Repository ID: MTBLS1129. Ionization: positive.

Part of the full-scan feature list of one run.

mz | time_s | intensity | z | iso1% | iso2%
452.730 | 156 | 1.4e4 | 2 | 47 | -
770.567 | 156 | 1.4e4 | 3 | 110 | -
661.066 | 156 | 1.2e4 | - | - | -
771.068 | 156 | 1.1e4 | - | - | -
993.703 | 156 | 1.0e4 | - | - | -
827.755 | 156 | 9.6e3 | - | - | -
679.353 | 156 | 8.9e3 | - | - | -
578.304 | 156 | 8.1e3 | 2 | 37 | -
661.204 | 156 | 7.8e3 | - | - | -
578.184 | 156 | 7.6e3 | 2 | 52 | -
578.431 | 156 | 7.6e3 | - | - | -
678.928 | 156 | 6.7e3 | - | - | -
660.489 | 156 | 6.3e3 | 1 | 30 | -
770.405 | 156 | 6.1e3 | 1 | 59 | -
834.243 | 156 | 5.9e3 | 3 | 134 | -
594.314 | 156 | 5.0e3 | - | - | -
661.344 | 156 | 4.9e3 | - | - | -
621.826 | 156 | 4.5e3 | - | - | -
924.675 | 156 | 4.4e3 | - | - | -
924.873 | 156 | 4.3e3 | - | - | -
679.496 | 156 | 4.2e3 | - | - | -
924.474 | 156 | 4.2e3 | - | - | -
670.916 | 156 | 3.9e3 | - | - | -
827.924 | 156 | 2.8e4 | 3 | 137 | -
710.362 | 156 | 2.7e4 | - | - | -
828.422 | 156 | 2.6e4 | - | - | -
621.318 | 156 | 2.0e4 | - | - | -
660.919 | 156 | 1.6e4 | - | - | -
709.648 | 156 | 1.5e4 | 1 | 42 | -
621.573 | 156 | 1.5e4 | - | - | -
710.505 | 156 | 1.4e4 | - | - | -
621.197 | 156 | 1.3e4 | 2 | 63 | -
993.501 | 156 | 9.7e3 | - | - | -
679.070 | 156 | 9.6e3 | - | - | -
834.413 | 156 | 9.1e3 | 3 | 78 | -
828.753 | 156 | 8.7e3 | - | - | -
792.079 | 156 | 8.2e3 | 2 | 50 | -
993.299 | 156 | 7.6e3 | - | - | -
834.251 | 156 | 6.9e3 | 3 | 114 | -
715.356 | 156 | 6.8e3 | - | - | -
578.557 | 156 | 6.5e3 | - | - | -
715.649 | 156 | 6.1e3 | - | - | -
791.910 | 156 | 5.7e3 | 3 | 115 | -
460.837 | 156 | 5.3e3 | - | - | -
671.066 | 156 | 5.0e3 | - | - | -
994.099 | 156 | 4.6e3 | - | - | -
671.211 | 156 | 4.4e3 | - | - | -
782.412 | 156 | 3.8e3 | 2 | 71 | -
448.188 | 157 | 2.4e4 | 3 | 63 | -
661.058 | 157 | 1.0e4 | - | - | -
671.777 | 157 | 8.1e3 | 2 | 58 | -
715.498 | 157 | 6.1e3 | - | - | -
573.753 | 157 | 5.9e3 | - | - | -
715.214 | 157 | 4.8e3 | - | - | -
663.791 | 157 | 4.5e3 | - | - | -
621.073 | 157 | 4.4e3 | - | - | -
818.413 | 157 | 4.3e3 | 3 | 124 | -
516.788 | 157 | 4.3e3 | - | - | -
749.392 | 157 | 4.0e3 | - | - | -
642.477 | 157 | 3.9e3 | - | - | -
745.417 | 157 | 3.1e4 | 1 | 29 | -
403.895 | 157 | 8.4e3 | - | - | -
261.795 | 157 | 8.4e3 | - | - | -
399.523 | 157 | 7.3e3 | 3 | 55 | -
416.541 | 157 | 4.6e3 | - | - | -
409.214 | 157 | 4.4e3 | - | - | -
392.187 | 157 | 1.6e4 | 2 | 36 | -
442.592 | 157 | 1.0e4 | 3 | 69 | -
605.330 | 157 | 9.6e3 | - | - | -
384.203 | 157 | 6.6e3 | 2 | 64 | -
498.779 | 157 | 6.1e3 | - | - | -
373.715 | 157 | 5.2e3 | - | - | -
664.700 | 157 | 4.7e3 | - | - | -
538.291 | 157 | 4.6e3 | 2 | 51 | -
177.137 | 157 | 4.0e3 | - | - | -
499.027 | 157 | 4.0e3 | - | - | -
599.354 | 157 | 3.8e3 | - | - | -
574.498 | 158 | 7.1e3 | - | - | -
383.894 | 158 | 6.5e3 | - | - | -
520.506 | 158 | 6.5e3 | - | - | -
574.697 | 158 | 5.5e3 | - | - | -
336.246 | 158 | 5.5e3 | 2 | 38 | -
456.646 | 158 | 5.4e3 | - | - | -
520.306 | 158 | 4.9e3 | - | - | -
650.384 | 158 | 4.7e3 | - | - | -
343.232 | 158 | 5.3e3 | - | - | -
457.047 | 158 | 4.9e3 | - | - | -
587.588 | 158 | 4.8e3 | - | - | -
677.353 | 158 | 4.3e3 | - | - | -
470.274 | 158 | 4.0e3 | - | - | -
570.555 | 158 | 3.9e3 | 2 | 86 | -
570.808 | 158 | 3.9e3 | - | - | -
456.845 | 158 | 6.2e3 | - | - | -
733.844 | 158 | 5.2e3 | 2 | 72 | -
236.999 | 158 | 5.1e3 | - | - | -
677.499 | 158 | 4.6e3 | - | - | -
507.947 | 158 | 4.6e3 | - | - | -
677.640 | 158 | 4.5e3 | - | - | -
575.338 | 158 | 4.4e3 | 2 | 69 | -
126.994 | 158 | 4.4e3 | - | - | -
246.170 | 159 | 1.6e4 | - | - | -
510.913 | 159 | 1.3e4 | 3 | 66 | -
494.771 | 159 | 1.3e4 | 2 | 52 | -
765.859 | 159 | 7.0e3 | 2 | 84 | -
190.089 | 159 | 6.4e3 | - | - | -
523.562 | 159 | 5.7e3 | - | - | -
392.923 | 159 | 4.7e3 | - | - | -
391.949 | 159 | 7.4e3 | 2 | 45 | -
392.197 | 159 | 7.0e3 | - | - | -
366.902 | 159 | 4.2e3 | - | - | -
346.195 | 159 | 3.9e3 | 3 | 64 | -
371.227 | 160 | 2.5e4 | 1 | 17 | -
593.907 | 160 | 1.0e4 | - | - | -
325.208 | 160 | 7.2e3 | 3 | 59 | -
409.180 | 160 | 6.1e3 | - | - | -
594.308 | 160 | 5.5e3 | - | - | -
487.305 | 160 | 4.5e3 | - | - | -
522.260 | 160 | 3.9e3 | 3 | 96 | -
362.238 | 160 | 3.8e3 | - | - | -
519.763 | 160 | 1.5e4 | - | - | -
594.108 | 160 | 9.0e3 | - | - | -
359.495 | 160 | 6.5e3 | 3 | 45 | -
386.873 | 160 | 6.4e3 | 3 | 52 | -
593.707 | 160 | 6.0e3 | - | - | -
257.975 | 160 | 5.1e3 | - | - | -
236.070 | 160 | 4.1e3 | - | - | -
593.527 | 160 | 3.8e3 | - | - | -
494.022 | 160 | 1.2e4 | 2 | 52 | -
494.272 | 160 | 1.1e4 | - | - | -
658.689 | 160 | 5.2e3 | - | - | -
509.237 | 160 | 4.9e3 | 2 | 44 | -
687.319 | 161 | 1.2e4 | 2 | 67 | -
699.357 | 161 | 6.8e3 | 2 | 44 | -
699.100 | 161 | 4.7e3 | - | - | -
667.091 | 161 | 4.5e3 | - | - | -
647.938 | 161 | 4.2e3 | - | - | -
417.451 | 161 | 1.5e4 | 2 | 45 | -
417.700 | 161 | 1.4e4 | - | - | -
255.942 | 161 | 1.2e4 | - | - | -
556.266 | 161 | 1.1e4 | 3 | 85 | -
814.916 | 161 | 1.0e4 | 1 | 49 | -
377.146 | 161 | 7.9e3 | - | - | -
219.108 | 161 | 7.2e3 | - | - | -
450.503 | 161 | 5.3e3 | - | - | -
672.347 | 161 | 4.8e3 | 2 | 89 | -
336.193 | 161 | 4.5e3 | - | - | -
399.126 | 161 | 4.1e3 | - | - | -
605.308 | 161 | 4.0e3 | - | - | -
474.257 | 161 | 3.8e3 | - | - | -
272.186 | 161 | 1.8e4 | - | - | -
328.159 | 161 | 1.8e4 | 2 | 38 | -
215.125 | 161 | 8.6e3 | - | - | -
409.218 | 161 | 6.7e3 | 2 | 68 | -
537.610 | 161 | 6.4e3 | 3 | 79 | -
236.995 | 161 | 4.8e3 | - | - | -
450.251 | 161 | 4.6e3 | 2 | 66 | -
306.145 | 161 | 4.2e3 | - | - | -
683.018 | 161 | 4.1e3 | 3 | 118 | -
639.339 | 161 | 4.1e3 | - | - | -
541.286 | 162 | 2.9e4 | 2 | 48 | -
777.634 | 162 | 1.8e4 | 2 | 139 | -
246.170 | 162 | 1.7e4 | - | - | -
220.063 | 162 | 1.6e4 | - | - | -
506.625 | 162 | 7.9e3 | 3 | 90 | -
174.057 | 162 | 6.1e3 | - | - | -
437.863 | 162 | 5.8e3 | 3 | 71 | -
349.535 | 162 | 5.0e3 | 3 | 62 | -
787.373 | 162 | 4.8e3 | - | - | -
766.960 | 162 | 4.5e3 | - | - | -
787.622 | 162 | 4.5e3 | - | - | -
373.843 | 162 | 4.2e3 | - | - | -
630.095 | 162 | 3.9e3 | - | - | -
777.883 | 162 | 2.9e4 | 2 | 48 | -
759.373 | 162 | 2.2e4 | - | - | -
948.464 | 162 | 2.0e4 | - | - | -
948.209 | 162 | 1.8e4 | 2 | 94 | -
758.572 | 162 | 1.6e4 | 1 | 71 | -
147.091 | 162 | 1.3e4 | 1 | 13 | -
948.964 | 162 | 1.1e4 | - | - | -
766.561 | 162 | 9.8e3 | - | - | -
766.359 | 162 | 8.7e3 | - | - | -
947.960 | 162 | 8.4e3 | - | - | -
393.759 | 162 | 7.9e3 | 2 | 48 | -
330.204 | 162 | 5.4e3 | - | - | -
957.945 | 162 | 4.5e3 | 2 | 68 | -
526.544 | 163 | 9.2e3 | - | - | -
526.291 | 163 | 8.5e3 | 2 | 50 | -
766.365 | 163 | 6.4e3 | - | - | -
701.382 | 163 | 6.1e3 | 3 | 133 | -
535.777 | 163 | 4.5e3 | 2 | 45 | -
957.705 | 163 | 4.3e3 | 2 | 88 | -
749.371 | 163 | 9.1e3 | 2 | 52 | -
583.698 | 163 | 8.2e3 | - | - | -
465.921 | 163 | 6.9e3 | 3 | 86 | -
402.746 | 163 | 5.1e3 | - | - | -
486.417 | 163 | 4.9e3 | 3 | 139 | -
583.502 | 163 | 4.9e3 | - | - | -
587.319 | 163 | 4.1e3 | 2 | 65 | -
516.307 | 163 | 1.6e4 | 2 | 63 | -
511.757 | 163 | 9.6e3 | - | - | -
486.582 | 163 | 8.3e3 | - | - | -
583.902 | 163 | 7.8e3 | - | - | -
698.373 | 163 | 6.8e3 | 2 | 70 | -
573.305 | 163 | 6.6e3 | 2 | 64 | -
749.124 | 163 | 6.0e3 | 2 | 143 | -
640.328 | 163 | 5.5e3 | 2 | 62 | -
681.675 | 163 | 5.0e3 | 3 | 97 | -
486.923 | 163 | 4.4e3 | - | - | -
457.266 | 163 | 4.1e3 | 3 | 62 | -
584.100 | 163 | 4.0e3 | - | - | -
357.189 | 163 | 3.9e3 | - | - | -
729.376 | 163 | 3.8e3 | - | - | -
578.805 | 164 | 1.3e4 | 2 | 84 | -
622.797 | 164 | 8.3e3 | 2 | 74 | -
511.505 | 164 | 7.3e3 | 2 | 72 | -
457.786 | 164 | 7.0e3 | 2 | 49 | -
320.724 | 164 | 6.7e3 | - | - | -
737.391 | 164 | 1.1e4 | 2 | 79 | -
504.583 | 164 | 9.0e3 | 3 | 78 | -
506.269 | 164 | 8.1e3 | 2 | 44 | -
236.999 | 164 | 5.0e3 | - | - | -
126.990 | 164 | 5.0e3 | - | - | -
505.931 | 164 | 4.8e3 | - | - | -
553.292 | 164 | 4.4e3 | - | - | -
428.185 | 164 | 3.8e3 | - | - | -
394.874 | 164 | 1.6e4 | 3 | 68 | -
591.807 | 164 | 5.9e3 | 2 | 61 | -
353.874 | 164 | 5.7e3 | - | - | -
378.690 | 164 | 4.0e3 | - | - | -
540.775 | 164 | 4.0e3 | - | - | -
395.542 | 164 | 3.8e3 | 3 | 52 | -
478.239 | 165 | 2.3e4 | 2 | 62 | -
637.314 | 165 | 9.8e3 | 3 | 105 | -
447.565 | 165 | 9.5e3 | 3 | 64 | -
556.296 | 165 | 7.5e3 | 3 | 104 | -
413.885 | 165 | 6.7e3 | - | - | -
487.721 | 165 | 5.5e3 | 2 | 62 | -
530.308 | 165 | 4.6e3 | 2 | 72 | -
236.073 | 165 | 4.2e3 | - | - | -
478.490 | 165 | 2.3e4 | - | - | -
539.031 | 165 | 1.5e4 | - | - | -
400.586 | 165 | 1.3e4 | - | - | -
400.916 | 165 | 8.6e3 | 3 | 49 | -
431.028 | 165 | 6.6e3 | - | - | -
456.685 | 165 | 3.9e3 | - | - | -
538.782 | 165 | 2.2e4 | - | - | -
539.286 | 165 | 6.4e3 | - | - | -
431.224 | 165 | 6.1e3 | - | - | -
453.208 | 165 | 5.5e3 | - | - | -
548.285 | 165 | 5.0e3 | - | - | -
717.707 | 165 | 4.7e3 | 3 | 88 | -
465.252 | 165 | 4.0e3 | - | - | -
599.389 | 166 | 2.8e4 | - | - | -
343.539 | 166 | 1.2e4 | 3 | 59 | -
300.199 | 166 | 1.2e4 | 2 | 32 | -
263.141 | 166 | 8.5e3 | - | - | -
360.230 | 166 | 5.0e3 | - | - | -
514.804 | 166 | 4.8e3 | 2 | 76 | -
591.295 | 166 | 4.6e3 | - | - | -
525.868 | 166 | 1.2e4 | - | - | -
526.064 | 166 | 8.3e3 | - | - | -
657.329 | 166 | 5.3e3 | - | - | -
688.774 | 166 | 3.9e3 | 2 | 73 | -
343.130 | 166 | 8.8e3 | - | - | -
525.663 | 166 | 8.2e3 | - | - | -
356.684 | 166 | 6.9e3 | 2 | 32 | -
413.682 | 166 | 4.5e3 | - | - | -
507.934 | 166 | 4.5e3 | 3 | 120 | -
456.238 | 167 | 1.2e4 | - | - | -
456.485 | 167 | 1.2e4 | - | - | -
607.974 | 167 | 4.7e3 | - | - | -
793.433 | 167 | 3.8e3 | 1 | 40 | -
248.223 | 167 | 2.0e4 | - | - | -
495.767 | 167 | 4.6e3 | 2 | 63 | -
218.974 | 167 | 4.1e3 | - | - | -
442.927 | 167 | 3.4e4 | 3 | 72 | -
663.888 | 167 | 1.5e4 | 2 | 73 | -
455.576 | 167 | 7.2e3 | 3 | 72 | -
255.945 | 167 | 1.3e4 | - | - | -
487.267 | 167 | 4.8e3 | - | - | -
257.975 | 167 | 4.8e3 | - | - | -
481.746 | 167 | 4.5e3 | - | - | -
609.299 | 168 | 6.8e3 | - | - | -
328.223 | 168 | 5.1e3 | - | - | -
245.135 | 168 | 4.8e3 | - | - | -
670.331 | 168 | 4.2e3 | - | - | -
481.496 | 168 | 4.1e3 | - | - | -
447.598 | 168 | 7.8e3 | 3 | 68 | -
501.292 | 168 | 3.9e3 | 2 | 72 | -
250.605 | 168 | 1.1e4 | 2 | 21 | -
472.772 | 168 | 1.0e4 | 2 | 53 | -
443.935 | 168 | 4.2e3 | - | - | -
681.998 | 168 | 3.9e3 | 3 | 137 | -
659.016 | 169 | 3.9e3 | 3 | 70 | -
375.165 | 169 | 7.5e3 | - | - | -
231.904 | 169 | 5.0e3 | - | - | -
709.629 | 169 | 4.3e3 | - | - | -
521.782 | 170 | 1.2e4 | 2 | 58 | -
218.151 | 170 | 5.7e3 | - | - | -
682.364 | 170 | 4.3e3 | 2 | 70 | -
498.946 | 170 | 1.5e4 | 3 | 80 | -
747.911 | 170 | 7.6e3 | 2 | 73 | -
459.278 | 170 | 7.3e3 | - | - | -
236.999 | 170 | 5.5e3 | - | - | -
629.638 | 170 | 4.1e3 | 3 | 79 | -
511.928 | 170 | 3.9e3 | - | - | -
257.979 | 171 | 4.9e3 | - | - | -
568.803 | 171 | 5.6e3 | 2 | 57 | -
454.245 | 171 | 5.4e3 | 3 | 88 | -
645.313 | 171 | 5.4e3 | 2 | 55 | -
218.974 | 171 | 4.3e3 | - | - | -
379.539 | 172 | 6.1e3 | 3 | 76 | -
554.263 | 172 | 1.7e4 | 3 | 85 | -
538.527 | 172 | 1.3e4 | - | - | -
433.940 | 172 | 1.2e4 | 2 | 56 | -
538.281 | 172 | 1.0e4 | 2 | 83 | -
434.192 | 172 | 1.0e4 | 2 | 26 | -
578.254 | 172 | 8.1e3 | 3 | 96 | -
231.907 | 172 | 5.1e3 | - | - | -
455.700 | 172 | 4.2e3 | 2 | 55 | -
539.029 | 172 | 3.9e3 | - | - | -
594.614 | 172 | 1.6e4 | 3 | 91 | -
847.897 | 172 | 6.7e3 | 2 | 104 | -
752.399 | 172 | 3.9e3 | - | - | -
501.604 | 172 | 1.4e4 | 3 | 82 | -
469.750 | 172 | 1.4e4 | - | - | -
469.501 | 172 | 1.4e4 | - | - | -
402.687 | 172 | 1.3e4 | - | - | -
626.000 | 172 | 7.0e3 | - | - | -
539.785 | 172 | 6.6e3 | 2 | 57 | -
552.787 | 172 | 5.7e3 | - | - | -
626.327 | 172 | 4.6e3 | - | - | -
416.227 | 172 | 4.3e3 | - | - | -
553.033 | 172 | 4.1e3 | - | - | -
717.371 | 172 | 4.0e3 | 3 | 106 | -
804.367 | 172 | 3.8e3 | 2 | 74 | -
393.955 | 173 | 2.0e4 | - | - | -
402.939 | 173 | 1.3e4 | - | - | -
474.908 | 173 | 1.3e4 | 3 | 65 | -
785.393 | 173 | 1.3e4 | 2 | 85 | -
536.582 | 173 | 1.0e4 | - | - | -
360.185 | 173 | 7.0e3 | 3 | 55 | -
516.311 | 173 | 6.9e3 | - | - | -
403.196 | 173 | 6.6e3 | - | - | -
537.250 | 173 | 5.2e3 | - | - | -
659.836 | 173 | 4.3e3 | 2 | 99 | -
231.904 | 173 | 4.9e3 | - | - | -
577.552 | 173 | 6.8e3 | - | - | -
577.300 | 173 | 6.0e3 | 2 | 81 | -
734.701 | 173 | 5.6e3 | 3 | 102 | -
560.936 | 173 | 4.8e3 | 3 | 145 | -
548.283 | 174 | 6.7e3 | 3 | 84 | -
821.920 | 174 | 6.3e3 | 2 | 90 | -
769.892 | 174 | 4.8e3 | - | - | -
581.308 | 174 | 4.7e3 | - | - | -
703.365 | 174 | 4.3e3 | 2 | 72 | -
445.011 | 174 | 8.6e3 | 1 | 21 | -
513.594 | 174 | 8.2e3 | 3 | 79 | -
681.378 | 174 | 6.6e3 | 2 | 96 | -
236.999 | 174 | 4.9e3 | - | - | -
770.403 | 174 | 4.5e3 | - | - | -
547.777 | 174 | 4.1e3 | - | - | -
525.287 | 174 | 2.4e4 | - | - | -
462.743 | 174 | 1.6e4 | 2 | 50 | -
445.256 | 174 | 1.1e4 | - | - | -
445.507 | 174 | 5.9e3 | - | - | -
321.479 | 174 | 5.0e3 | - | - | -
520.332 | 175 | 3.3e4 | - | - | -
272.933 | 175 | 7.6e3 | - | - | -
423.258 | 175 | 4.2e3 | - | - | -
224.075 | 175 | 4.0e3 | - | - | -
573.315 | 175 | 5.5e3 | - | - | -
394.862 | 175 | 5.4e3 | 3 | 50 | -
612.513 | 175 | 5.1e3 | - | - | -
471.258 | 176 | 1.6e4 | - | - | -
471.009 | 176 | 1.4e4 | 2 | 56 | -
627.673 | 176 | 6.0e3 | 3 | 94 | -
231.907 | 176 | 5.3e3 | - | - | -
583.798 | 176 | 5.1e3 | 2 | 60 | -
591.788 | 176 | 4.3e3 | 2 | 61 | -
564.320 | 176 | 2.7e4 | 2 | 61 | -
389.200 | 176 | 5.9e3 | 3 | 64 | -
562.289 | 176 | 5.4e3 | 3 | 83 | -
463.161 | 176 | 5.3e3 | - | - | -
421.975 | 176 | 5.3e3 | - | - | -
604.649 | 176 | 5.1e3 | - | - | -
483.763 | 176 | 4.3e3 | - | - | -
304.211 | 176 | 4.0e3 | - | - | -
631.378 | 176 | 3.8e3 | - | - | -
298.040 | 176 | 4.8e3 | - | - | -
506.508 | 176 | 4.6e3 | 2 | 72 | -
506.758 | 176 | 4.3e3 | - | - | -
465.237 | 177 | 4.4e3 | - | - | -
610.844 | 177 | 2.1e4 | 2 | 61 | -
514.805 | 177 | 1.5e4 | 2 | 66 | -
448.208 | 177 | 9.2e3 | 3 | 84 | -
621.835 | 177 | 6.0e3 | 2 | 74 | -
433.973 | 177 | 5.7e3 | - | - | -
661.322 | 177 | 4.1e3 | 1 | 45 | -
412.884 | 177 | 9.9e3 | 3 | 73 | -
